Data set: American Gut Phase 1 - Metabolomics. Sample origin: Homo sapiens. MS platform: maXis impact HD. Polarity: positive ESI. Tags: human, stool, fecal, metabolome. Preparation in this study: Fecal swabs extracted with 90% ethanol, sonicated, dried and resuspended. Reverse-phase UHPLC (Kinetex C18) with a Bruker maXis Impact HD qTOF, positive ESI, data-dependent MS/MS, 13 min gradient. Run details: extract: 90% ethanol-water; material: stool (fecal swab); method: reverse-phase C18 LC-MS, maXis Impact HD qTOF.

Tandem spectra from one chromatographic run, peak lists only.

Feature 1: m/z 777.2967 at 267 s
82.072 = 5 | 133.085 = 5 | 137.096 = 6 | 150.029 = 4 | 164.941 = 4 | 180.102 = 5 | 249.131 = 6 | 250.107 = 6 | 317.230 = 6 | 341.063 = 6 | 416.190 = 6 | 429.116 = 6 | 448.313 = 4 | 452.996 = 4 | 465.212 = 5 | 469.244 = 4 | 486.728 = 5 | 487.229 = 6 | 509.813 = 5 | 518.274 = 4 | 536.297 = 4 | 574.238 = 5 | 603.296 = 5 | 629.183 = 4 | 675.140 = 4 | 678.139 = 5 | 685.014 = 4 | 700.315 = 5 | 716.967 = 4 | 739.852 = 5 | 773.306 = 6 | 774.345 = 4 | 774.380 = 4 | 775.170 = 4 | 775.410 = 6 | 777.295 = 100

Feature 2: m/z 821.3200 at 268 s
131.083 = 6 | 133.085 = 7 | 149.024 = 6 | 170.111 = 5 | 178.124 = 5 | 191.072 = 6 | 193.050 = 20 | 197.018 = 6 | 237.076 = 12 | 283.099 = 5 | 303.166 = 5 | 328.048 = 5 | 342.080 = 5 | 349.142 = 5 | 353.250 = 6 | 360.232 = 6 | 385.090 = 6 | 419.163 = 7 | 431.113 = 6 | 461.239 = 5 | 474.137 = 7 | 542.149 = 6 | 608.402 = 9 | 612.115 = 6 | 641.146 = 6 | 663.372 = 7 | 695.275 = 6 | 696.360 = 6 | 717.394 = 5 | 720.331 = 5 | 776.089 = 5 | 800.340 = 5 | 817.353 = 7 | 818.318 = 14 | 819.426 = 14 | 821.321 = 100

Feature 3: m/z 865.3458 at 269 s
107.049 = 4 | 171.139 = 3 | 175.085 = 5 | 177.112 = 4 | 179.063 = 3 | 193.056 = 4 | 224.038 = 3 | 237.075 = 8 | 242.162 = 4 | 265.099 = 5 | 303.097 = 4 | 303.152 = 4 | 329.124 = 3 | 345.174 = 4 | 368.093 = 5 | 385.092 = 5 | 404.218 = 4 | 430.130 = 6 | 463.251 = 4 | 475.044 = 4 | 533.179 = 4 | 535.705 = 4 | 539.201 = 3 | 582.341 = 5 | 590.040 = 3 | 591.180 = 3 | 609.104 = 3 | 644.000 = 4 | 659.724 = 4 | 778.202 = 4 | 783.427 = 4 | 802.859 = 4 | 819.775 = 5 | 846.829 = 5 | 863.317 = 4 | 865.344 = 100

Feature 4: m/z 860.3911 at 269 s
133.083 = 22 | 142.930 = 21 | 147.085 = 20 | 177.104 = 17 | 193.051 = 34 | 194.051 = 18 | 205.074 = 17 | 232.123 = 21 | 237.081 = 28 | 238.076 = 17 | 281.102 = 16 | 309.167 = 18 | 337.143 = 17 | 344.207 = 19 | 357.193 = 22 | 370.870 = 16 | 385.098 = 79 | 386.097 = 19 | 429.123 = 72 | 430.117 = 30 | 431.145 = 28 | 472.137 = 18 | 473.156 = 42 | 517.172 = 49 | 518.192 = 19 | 584.135 = 19 | 627.717 = 22 | 644.501 = 19 | 739.204 = 17 | 761.521 = 19 | 776.602 = 23 | 784.423 = 21 | 834.970 = 19 | 843.378 = 16 | 844.354 = 23 | 860.399 = 100

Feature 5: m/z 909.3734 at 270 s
134.090 = 7 | 149.098 = 5 | 157.102 = 6 | 193.043 = 7 | 221.148 = 6 | 229.072 = 5 | 237.075 = 7 | 297.039 = 5 | 314.081 = 6 | 317.123 = 5 | 339.009 = 5 | 370.955 = 5 | 429.120 = 13 | 430.123 = 24 | 438.187 = 9 | 457.290 = 5 | 474.116 = 8 | 507.287 = 6 | 515.754 = 6 | 534.403 = 6 | 547.170 = 5 | 561.000 = 5 | 577.363 = 5 | 699.082 = 5 | 791.739 = 6 | 792.310 = 5 | 803.494 = 5 | 812.106 = 5 | 826.954 = 6 | 830.804 = 5 | 905.431 = 12 | 906.412 = 9 | 906.999 = 7 | 907.473 = 7 | 907.558 = 5 | 909.372 = 100

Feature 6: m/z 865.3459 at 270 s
133.090 = 7 | 149.026 = 8 | 180.097 = 5 | 197.162 = 7 | 201.127 = 5 | 287.127 = 5 | 291.228 = 6 | 297.191 = 7 | 305.002 = 8 | 315.116 = 5 | 342.980 = 6 | 343.211 = 5 | 359.831 = 5 | 386.103 = 7 | 430.130 = 6 | 464.218 = 7 | 471.298 = 7 | 509.303 = 8 | 522.200 = 6 | 529.281 = 5 | 559.267 = 8 | 565.203 = 8 | 589.409 = 6 | 595.349 = 8 | 645.079 = 7 | 664.249 = 6 | 678.389 = 6 | 681.309 = 9 | 739.003 = 5 | 785.341 = 6 | 798.667 = 6 | 803.433 = 7 | 845.424 = 14 | 856.423 = 6 | 862.475 = 9 | 865.346 = 100

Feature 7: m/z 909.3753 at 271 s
98.041 = 6 | 120.089 = 8 | 133.090 = 8 | 135.117 = 6 | 143.086 = 8 | 191.034 = 8 | 211.147 = 6 | 212.909 = 6 | 213.085 = 7 | 218.143 = 6 | 237.077 = 15 | 239.181 = 7 | 244.130 = 8 | 275.184 = 7 | 287.017 = 8 | 291.944 = 9 | 303.141 = 7 | 303.167 = 6 | 311.203 = 6 | 359.071 = 6 | 360.075 = 8 | 392.205 = 6 | 430.120 = 9 | 448.309 = 6 | 456.130 = 7 | 611.236 = 6 | 736.914 = 6 | 785.306 = 8 | 822.550 = 6 | 855.373 = 6 | 857.455 = 6 | 905.420 = 13 | 905.457 = 10 | 906.433 = 9 | 907.476 = 10 | 909.368 = 100

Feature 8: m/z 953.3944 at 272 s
133.088 = 7 | 151.077 = 9 | 175.097 = 8 | 193.042 = 6 | 205.014 = 7 | 211.156 = 9 | 296.916 = 6 | 316.135 = 10 | 327.112 = 7 | 339.160 = 6 | 430.135 = 6 | 436.229 = 6 | 443.295 = 6 | 451.808 = 11 | 481.266 = 6 | 584.474 = 6 | 590.315 = 7 | 619.252 = 7 | 663.752 = 6 | 673.297 = 6 | 712.830 = 8 | 714.452 = 6 | 735.608 = 7 | 764.226 = 7 | 794.340 = 10 | 816.995 = 7 | 844.481 = 6 | 844.978 = 7 | 858.424 = 7 | 861.054 = 6 | 894.795 = 11 | 899.434 = 6 | 933.185 = 6 | 949.465 = 6 | 951.347 = 7 | 953.394 = 100

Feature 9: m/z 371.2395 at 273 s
89.057 = 9 | 99.043 = 7 | 105.068 = 10 | 120.079 = 16 | 133.101 = 9 | 149.098 = 7 | 171.135 = 6 | 175.110 = 6 | 193.117 = 11 | 205.979 = 12 | 209.132 = 12 | 221.163 = 9 | 233.155 = 10 | 237.151 = 7 | 241.120 = 6 | 243.955 = 12 | 247.931 = 7 | 249.148 = 10 | 282.974 = 10 | 285.231 = 11 | 311.945 = 7 | 329.200 = 6 | 329.956 = 11 | 332.066 = 9 | 356.228 = 10 | 369.126 = 7 | 369.187 = 18 | 369.223 = 9 | 371.244 = 100

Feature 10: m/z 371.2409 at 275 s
109.054 = 6 | 111.083 = 7 | 125.087 = 7 | 133.092 = 5 | 134.091 = 7 | 135.083 = 6 | 136.124 = 8 | 143.052 = 6 | 151.109 = 6 | 155.074 = 8 | 163.150 = 8 | 164.054 = 6 | 181.084 = 8 | 215.177 = 7 | 223.070 = 8 | 224.081 = 7 | 226.111 = 5 | 232.987 = 6 | 237.147 = 34 | 267.064 = 7 | 277.298 = 8 | 293.212 = 7 | 307.350 = 8 | 310.174 = 5 | 318.140 = 8 | 319.135 = 7 | 320.210 = 5 | 322.278 = 10 | 328.996 = 8 | 349.011 = 18 | 353.240 = 8 | 360.014 = 10 | 369.129 = 10 | 369.169 = 14 | 369.222 = 5 | 371.243 = 100

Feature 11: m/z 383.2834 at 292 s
171.139 = 100 | 172.142 = 11 | 365.256 = 11 | 366.260 = 2

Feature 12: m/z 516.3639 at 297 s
89.059 = 4 | 133.086 = 4 | 171.138 = 100 | 172.142 = 11 | 177.112 = 3 | 497.332 = 21 | 498.337 = 6 | 514.358 = 24

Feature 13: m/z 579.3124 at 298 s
94.072 = 1 | 126.074 = 1 | 129.066 = 1 | 137.129 = 1 | 161.061 = 1 | 171.139 = 6 | 207.089 = 1 | 210.895 = 1 | 225.007 = 2 | 233.072 = 1 | 257.169 = 1 | 290.159 = 2 | 312.163 = 1 | 315.199 = 1 | 342.721 = 2 | 349.182 = 1 | 351.221 = 1 | 360.689 = 1 | 393.206 = 1 | 401.290 = 2 | 407.194 = 2 | 412.996 = 2 | 475.202 = 1 | 483.297 = 3 | 502.274 = 1 | 503.388 = 1 | 511.125 = 1 | 519.316 = 2 | 533.301 = 2 | 534.293 = 2 | 552.964 = 1 | 559.281 = 1 | 576.339 = 6 | 577.148 = 1 | 577.322 = 37 | 579.313 = 100

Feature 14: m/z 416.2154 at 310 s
119.085 = 100 | 120.088 = 12 | 133.064 = 3 | 135.079 = 16 | 416.221 = 3

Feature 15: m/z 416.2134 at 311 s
87.043 = 3 | 119.086 = 100 | 120.088 = 14 | 135.080 = 17 | 136.083 = 2 | 147.063 = 2 | 416.207 = 4

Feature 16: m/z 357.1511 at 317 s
84.081 = 4 | 147.116 = 5 | 149.128 = 7 | 153.161 = 5 | 155.103 = 4 | 168.108 = 6 | 174.136 = 4 | 175.146 = 4 | 177.168 = 6 | 181.128 = 4 | 193.194 = 4 | 196.064 = 4 | 215.169 = 3 | 217.187 = 5 | 227.177 = 3 | 229.159 = 6 | 239.288 = 4 | 240.269 = 4 | 247.117 = 6 | 249.113 = 6 | 253.197 = 4 | 275.202 = 4 | 282.063 = 5 | 297.244 = 3 | 315.140 = 3 | 324.919 = 6 | 339.238 = 4 | 353.853 = 5 | 357.147 = 100

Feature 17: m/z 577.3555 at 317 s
79.055 = 4 | 131.085 = 4 | 149.131 = 4 | 173.077 = 6 | 177.109 = 5 | 178.115 = 5 | 184.168 = 5 | 188.070 = 4 | 195.119 = 6 | 215.185 = 4 | 223.003 = 5 | 243.189 = 6 | 250.098 = 4 | 261.185 = 4 | 270.260 = 5 | 275.194 = 8 | 305.172 = 6 | 311.150 = 4 | 319.228 = 5 | 335.115 = 4 | 335.224 = 5 | 348.171 = 5 | 381.272 = 4 | 392.878 = 4 | 454.095 = 7 | 458.246 = 4 | 459.238 = 7 | 486.275 = 4 | 505.802 = 4 | 534.327 = 5 | 573.373 = 4 | 574.363 = 6 | 574.415 = 7 | 575.275 = 4 | 575.374 = 10 | 577.358 = 100

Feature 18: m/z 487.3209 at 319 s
85.027 = 11 | 132.975 = 8 | 137.099 = 11 | 139.037 = 9 | 173.135 = 8 | 175.150 = 15 | 185.126 = 8 | 187.147 = 8 | 199.114 = 8 | 215.183 = 9 | 227.204 = 11 | 231.178 = 8 | 233.189 = 10 | 247.168 = 24 | 248.185 = 10 | 250.191 = 8 | 291.206 = 10 | 304.153 = 8 | 307.189 = 19 | 313.247 = 8 | 366.228 = 8 | 380.064 = 9 | 413.241 = 8 | 417.161 = 8 | 419.174 = 10 | 421.136 = 9 | 424.231 = 8 | 426.137 = 19 | 441.051 = 10 | 442.189 = 17 | 445.158 = 10 | 460.178 = 8 | 463.212 = 8 | 470.365 = 10 | 485.308 = 12 | 487.322 = 100

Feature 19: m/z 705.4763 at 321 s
147.116 = 2 | 149.132 = 3 | 163.149 = 3 | 175.149 = 5 | 187.149 = 2 | 195.140 = 3 | 207.138 = 2 | 215.182 = 4 | 243.209 = 3 | 247.169 = 5 | 261.186 = 3 | 275.203 = 2 | 321.259 = 4 | 339.265 = 7 | 357.280 = 100 | 358.282 = 26 | 359.284 = 3 | 375.290 = 12

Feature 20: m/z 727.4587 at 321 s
89.059 = 2 | 323.255 = 4 | 335.216 = 2 | 337.229 = 2 | 339.264 = 2 | 357.286 = 4 | 358.283 = 5 | 359.284 = 3 | 415.182 = 2 | 415.281 = 100 | 416.291 = 23 | 417.284 = 5 | 433.293 = 20 | 434.287 = 4 | 665.315 = 5 | 723.321 = 3 | 724.311 = 3 | 725.324 = 6 | 725.448 = 3

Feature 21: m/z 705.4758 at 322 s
135.117 = 3 | 161.132 = 2 | 163.150 = 4 | 169.123 = 2 | 193.121 = 3 | 195.137 = 4 | 215.180 = 3 | 221.155 = 3 | 229.195 = 3 | 243.209 = 2 | 321.255 = 2 | 339.268 = 9 | 355.259 = 3 | 357.280 = 100 | 358.281 = 29 | 359.286 = 4 | 373.278 = 3 | 375.287 = 11 | 376.288 = 3

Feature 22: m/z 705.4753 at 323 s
135.115 = 3 | 163.151 = 2 | 189.163 = 2 | 195.139 = 4 | 209.152 = 2 | 215.182 = 4 | 221.157 = 4 | 229.195 = 2 | 247.171 = 5 | 249.185 = 3 | 261.186 = 3 | 319.242 = 2 | 321.265 = 2 | 337.252 = 6 | 339.268 = 5 | 355.261 = 16 | 356.268 = 4 | 357.280 = 100 | 358.283 = 24 | 359.284 = 4 | 373.273 = 19 | 374.274 = 6 | 375.292 = 9

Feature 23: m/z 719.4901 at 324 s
119.084 = 3 | 161.130 = 5 | 163.149 = 7 | 171.117 = 4 | 171.142 = 6 | 177.119 = 3 | 181.120 = 3 | 189.162 = 4 | 213.164 = 5 | 221.155 = 3 | 225.172 = 3 | 227.181 = 4 | 229.197 = 4 | 231.173 = 5 | 241.200 = 3 | 243.177 = 4 | 247.169 = 8 | 248.167 = 3 | 251.152 = 3 | 263.191 = 3 | 277.220 = 3 | 285.184 = 11 | 322.267 = 4 | 337.257 = 9 | 355.263 = 38 | 356.265 = 7 | 357.222 = 3 | 357.278 = 100 | 358.284 = 20 | 373.273 = 29 | 374.286 = 6 | 375.287 = 12 | 408.314 = 4 | 410.323 = 4 | 568.349 = 3 | 645.305 = 8

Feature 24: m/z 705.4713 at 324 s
89.060 = 6 | 135.122 = 3 | 145.102 = 4 | 161.131 = 3 | 163.149 = 5 | 171.141 = 4 | 175.147 = 4 | 185.137 = 3 | 189.168 = 3 | 195.137 = 4 | 215.179 = 6 | 223.165 = 3 | 225.165 = 8 | 235.171 = 3 | 237.273 = 3 | 243.211 = 3 | 247.172 = 3 | 262.191 = 3 | 267.209 = 4 | 285.189 = 4 | 319.247 = 3 | 321.255 = 4 | 337.253 = 10 | 339.271 = 6 | 340.276 = 3 | 355.264 = 47 | 356.270 = 6 | 357.279 = 100 | 358.278 = 21 | 373.273 = 24 | 374.281 = 5 | 375.303 = 3 | 376.289 = 5 | 646.320 = 3 | 703.296 = 3 | 703.437 = 3

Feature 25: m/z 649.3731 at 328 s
89.057 = 9 | 96.092 = 8 | 109.103 = 10 | 112.049 = 6 | 117.073 = 6 | 119.089 = 9 | 133.085 = 6 | 147.117 = 6 | 171.021 = 8 | 171.140 = 11 | 172.938 = 6 | 178.126 = 6 | 199.130 = 5 | 209.061 = 7 | 211.040 = 7 | 301.843 = 7 | 320.262 = 9 | 324.188 = 6 | 333.232 = 10 | 335.162 = 30 | 353.160 = 12 | 363.176 = 8 | 391.739 = 6 | 413.192 = 6 | 445.246 = 7 | 473.250 = 6 | 503.932 = 6 | 533.272 = 7 | 571.298 = 11 | 593.299 = 15 | 611.483 = 6 | 636.405 = 7 | 640.381 = 7 | 646.430 = 11 | 647.378 = 7 | 649.377 = 100

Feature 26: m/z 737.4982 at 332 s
80.053 = 4 | 89.063 = 8 | 127.151 = 4 | 131.091 = 7 | 145.098 = 5 | 172.128 = 4 | 180.101 = 7 | 193.133 = 3 | 205.024 = 3 | 227.190 = 5 | 230.140 = 3 | 269.161 = 4 | 293.190 = 3 | 297.188 = 5 | 319.166 = 4 | 323.266 = 4 | 339.054 = 4 | 370.944 = 4 | 405.173 = 5 | 515.258 = 3 | 539.415 = 3 | 559.250 = 4 | 573.307 = 6 | 595.862 = 4 | 598.565 = 5 | 599.277 = 3 | 657.317 = 4 | 659.391 = 3 | 694.336 = 3 | 699.305 = 7 | 715.358 = 3 | 719.320 = 6 | 734.471 = 4 | 735.339 = 3 | 735.398 = 4 | 737.504 = 100

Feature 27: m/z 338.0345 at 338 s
139.110 = 3 | 150.051 = 4 | 170.982 = 5 | 173.018 = 7 | 174.020 = 6 | 175.969 = 3 | 203.016 = 5 | 204.060 = 3 | 208.068 = 4 | 213.033 = 4 | 215.041 = 3 | 220.986 = 5 | 224.970 = 6 | 242.002 = 5 | 242.041 = 3 | 243.049 = 10 | 250.024 = 3 | 262.007 = 4 | 263.016 = 4 | 265.002 = 3 | 268.099 = 4 | 270.037 = 5 | 273.027 = 3 | 275.253 = 5 | 275.990 = 5 | 278.008 = 17 | 280.010 = 9 | 291.999 = 6 | 294.046 = 4 | 302.062 = 15 | 304.058 = 6 | 306.010 = 20 | 308.001 = 5 | 336.195 = 3 | 336.229 = 4 | 338.032 = 100

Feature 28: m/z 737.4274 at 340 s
89.063 = 4 | 131.086 = 3 | 157.109 = 2 | 165.090 = 2 | 177.117 = 3 | 179.114 = 2 | 200.180 = 2 | 217.118 = 2 | 221.130 = 2 | 227.203 = 5 | 243.157 = 2 | 313.271 = 2 | 341.180 = 2 | 348.179 = 2 | 362.693 = 2 | 363.162 = 3 | 385.173 = 3 | 393.212 = 3 | 418.295 = 2 | 420.235 = 3 | 433.132 = 3 | 561.306 = 3 | 623.994 = 3 | 659.890 = 2 | 679.331 = 3 | 679.428 = 5 | 679.605 = 2 | 719.373 = 3 | 734.339 = 2 | 734.428 = 3 | 734.472 = 4 | 734.844 = 2 | 735.284 = 2 | 735.394 = 6 | 735.487 = 21 | 737.434 = 100

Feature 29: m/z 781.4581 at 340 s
103.047 = 8 | 159.105 = 6 | 171.137 = 8 | 185.023 = 8 | 199.167 = 15 | 207.054 = 7 | 238.081 = 5 | 248.983 = 6 | 319.136 = 10 | 327.215 = 5 | 350.024 = 5 | 351.206 = 5 | 364.154 = 6 | 373.143 = 5 | 384.224 = 5 | 424.260 = 7 | 439.269 = 9 | 441.274 = 8 | 471.290 = 7 | 479.161 = 7 | 543.055 = 5 | 549.306 = 6 | 574.364 = 5 | 609.320 = 7 | 633.322 = 6 | 659.036 = 7 | 659.118 = 5 | 684.247 = 8 | 723.445 = 5 | 760.936 = 6 | 777.101 = 7 | 777.421 = 6 | 777.497 = 9 | 778.477 = 11 | 779.513 = 31 | 781.460 = 100

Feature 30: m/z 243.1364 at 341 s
99.045 = 24 | 123.110 = 26 | 130.943 = 40 | 182.165 = 22 | 187.151 = 32 | 243.135 = 100

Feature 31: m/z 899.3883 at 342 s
117.068 = 7 | 129.073 = 12 | 147.119 = 6 | 156.088 = 6 | 181.096 = 6 | 197.127 = 7 | 238.167 = 7 | 243.006 = 6 | 277.195 = 6 | 335.233 = 12 | 337.216 = 7 | 339.220 = 6 | 341.202 = 6 | 385.178 = 10 | 396.256 = 6 | 397.236 = 7 | 407.249 = 6 | 531.478 = 6 | 541.281 = 8 | 557.253 = 7 | 576.418 = 6 | 597.310 = 10 | 657.324 = 7 | 658.356 = 9 | 719.314 = 12 | 777.378 = 7 | 819.362 = 6 | 837.394 = 16 | 838.403 = 6 | 839.369 = 21 | 840.369 = 6 | 871.069 = 6 | 893.516 = 7 | 896.498 = 7 | 897.414 = 48 | 899.394 = 100

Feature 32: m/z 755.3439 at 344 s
121.100 = 7 | 144.084 = 4 | 145.100 = 12 | 159.117 = 6 | 169.105 = 5 | 199.149 = 4 | 219.145 = 4 | 237.167 = 5 | 253.195 = 10 | 281.243 = 5 | 295.685 = 4 | 313.215 = 9 | 315.274 = 5 | 323.249 = 4 | 335.246 = 5 | 393.238 = 8 | 443.716 = 6 | 455.248 = 6 | 513.285 = 4 | 517.310 = 4 | 575.285 = 7 | 575.424 = 5 | 633.325 = 12 | 635.302 = 11 | 673.324 = 5 | 693.339 = 17 | 694.348 = 10 | 695.327 = 13 | 696.332 = 12 | 715.154 = 4 | 731.338 = 6 | 751.425 = 6 | 752.380 = 7 | 753.366 = 70 | 753.452 = 5 | 755.352 = 100

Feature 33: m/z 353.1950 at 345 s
95.085 = 17 | 107.063 = 3 | 109.105 = 10 | 113.099 = 6 | 123.079 = 3 | 137.131 = 4 | 151.146 = 15 | 177.167 = 5 | 185.026 = 5 | 193.160 = 3 | 195.108 = 5 | 197.006 = 3 | 231.172 = 5 | 256.938 = 6 | 257.260 = 3 | 259.171 = 5 | 291.191 = 3 | 293.172 = 16 | 294.283 = 3 | 331.304 = 3 | 336.306 = 4 | 351.215 = 5 | 351.324 = 9 | 353.190 = 100

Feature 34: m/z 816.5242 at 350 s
119.087 = 6 | 133.084 = 7 | 145.102 = 9 | 171.137 = 100 | 172.140 = 20 | 185.129 = 7 | 196.129 = 6 | 199.169 = 5 | 211.145 = 5 | 215.126 = 33 | 216.134 = 10 | 259.153 = 5 | 263.041 = 6 | 297.243 = 6 | 371.169 = 6 | 399.248 = 5 | 441.268 = 5 | 444.141 = 5 | 471.279 = 5 | 580.616 = 6 | 630.388 = 7 | 697.366 = 8 | 697.404 = 6 | 739.969 = 7 | 759.372 = 13 | 760.389 = 6 | 782.885 = 6 | 795.465 = 5 | 811.956 = 5 | 812.933 = 7 | 813.383 = 8 | 813.503 = 9 | 814.430 = 5 | 814.480 = 8 | 814.520 = 7 | 816.532 = 68

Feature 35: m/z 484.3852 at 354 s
85.100 = 12 | 87.042 = 4 | 89.059 = 55 | 105.071 = 4 | 107.069 = 5 | 127.077 = 4 | 133.086 = 42 | 134.088 = 8 | 141.168 = 7 | 167.078 = 4 | 173.142 = 6 | 175.103 = 7 | 176.848 = 6 | 177.113 = 37 | 185.085 = 5 | 185.187 = 23 | 221.144 = 6 | 229.207 = 11 | 239.151 = 5 | 240.987 = 6 | 245.193 = 8 | 256.109 = 5 | 273.259 = 7 | 274.247 = 6 | 304.180 = 4 | 305.248 = 5 | 309.240 = 4 | 327.199 = 31 | 352.154 = 5 | 419.178 = 5 | 467.238 = 4 | 467.357 = 100 | 468.362 = 36 | 469.387 = 5 | 482.274 = 4 | 484.389 = 69

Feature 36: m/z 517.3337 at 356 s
89.057 = 4 | 95.088 = 4 | 124.081 = 4 | 135.119 = 5 | 137.059 = 3 | 161.133 = 6 | 165.095 = 3 | 187.140 = 3 | 188.102 = 3 | 203.180 = 11 | 219.159 = 3 | 227.959 = 3 | 230.195 = 3 | 261.219 = 7 | 278.216 = 3 | 279.228 = 3 | 319.201 = 3 | 321.241 = 5 | 365.062 = 3 | 365.976 = 3 | 401.318 = 3 | 416.282 = 5 | 431.149 = 4 | 441.285 = 11 | 443.269 = 4 | 454.177 = 7 | 468.313 = 3 | 468.785 = 5 | 472.176 = 5 | 479.197 = 3 | 500.825 = 3 | 514.306 = 8 | 514.341 = 12 | 515.324 = 7 | 515.366 = 5 | 517.337 = 100

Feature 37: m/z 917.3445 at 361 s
128.066 = 4 | 147.120 = 6 | 149.022 = 6 | 159.119 = 5 | 184.078 = 4 | 193.051 = 18 | 199.151 = 7 | 205.122 = 5 | 221.116 = 4 | 250.178 = 5 | 309.307 = 4 | 341.065 = 5 | 342.302 = 6 | 468.172 = 5 | 483.305 = 5 | 484.321 = 4 | 507.262 = 4 | 529.283 = 4 | 545.976 = 4 | 575.702 = 5 | 576.178 = 7 | 577.077 = 7 | 577.132 = 100 | 578.137 = 46 | 579.149 = 7 | 580.154 = 6 | 695.313 = 4 | 704.440 = 5 | 825.558 = 14 | 826.552 = 5 | 843.450 = 5 | 853.458 = 4 | 857.410 = 6 | 913.458 = 6 | 914.435 = 4 | 915.478 = 9

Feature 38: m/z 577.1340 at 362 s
89.057 = 21 | 114.057 = 7 | 117.091 = 12 | 122.955 = 9 | 131.071 = 8 | 143.079 = 7 | 144.079 = 7 | 149.024 = 27 | 149.084 = 7 | 154.130 = 9 | 189.125 = 11 | 193.050 = 16 | 199.121 = 8 | 221.138 = 11 | 232.132 = 7 | 237.897 = 9 | 243.148 = 7 | 247.195 = 8 | 278.182 = 7 | 327.192 = 7 | 341.085 = 9 | 358.889 = 7 | 385.090 = 19 | 385.222 = 13 | 386.106 = 7 | 411.898 = 7 | 492.290 = 8 | 499.292 = 9 | 514.182 = 8 | 550.764 = 8 | 556.215 = 9 | 568.682 = 7 | 569.357 = 7 | 573.847 = 12 | 575.344 = 100 | 577.138 = 86

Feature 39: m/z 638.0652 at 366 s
85.104 = 21 | 89.061 = 92 | 102.068 = 25 | 117.090 = 26 | 124.083 = 22 | 127.146 = 22 | 133.087 = 95 | 144.077 = 14 | 155.100 = 16 | 166.089 = 17 | 177.113 = 47 | 188.102 = 17 | 199.123 = 17 | 210.119 = 24 | 221.138 = 19 | 227.206 = 25 | 237.151 = 19 | 247.210 = 20 | 291.233 = 22 | 292.233 = 16 | 351.886 = 15 | 363.179 = 35 | 519.307 = 15 | 539.286 = 19 | 630.404 = 28 | 632.394 = 25 | 634.449 = 16 | 634.915 = 18 | 635.419 = 21 | 635.904 = 14 | 636.091 = 25 | 636.344 = 15 | 636.405 = 46 | 638.060 = 100

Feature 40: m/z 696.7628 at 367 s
80.055 = 14 | 87.042 = 17 | 89.058 = 50 | 117.090 = 13 | 121.066 = 18 | 124.082 = 16 | 133.087 = 73 | 165.091 = 18 | 166.091 = 20 | 173.134 = 16 | 177.114 = 36 | 188.107 = 14 | 199.132 = 22 | 221.140 = 19 | 227.203 = 13 | 247.202 = 15 | 291.234 = 20 | 315.236 = 13 | 407.201 = 20 | 455.283 = 12 | 457.256 = 12 | 577.309 = 19 | 635.339 = 22 | 637.320 = 48 | 638.322 = 17 | 639.347 = 12 | 681.439 = 12 | 689.100 = 14 | 689.436 = 18 | 689.765 = 16 | 691.079 = 15 | 691.416 = 20 | 693.452 = 13 | 694.777 = 24 | 695.109 = 58 | 696.761 = 100
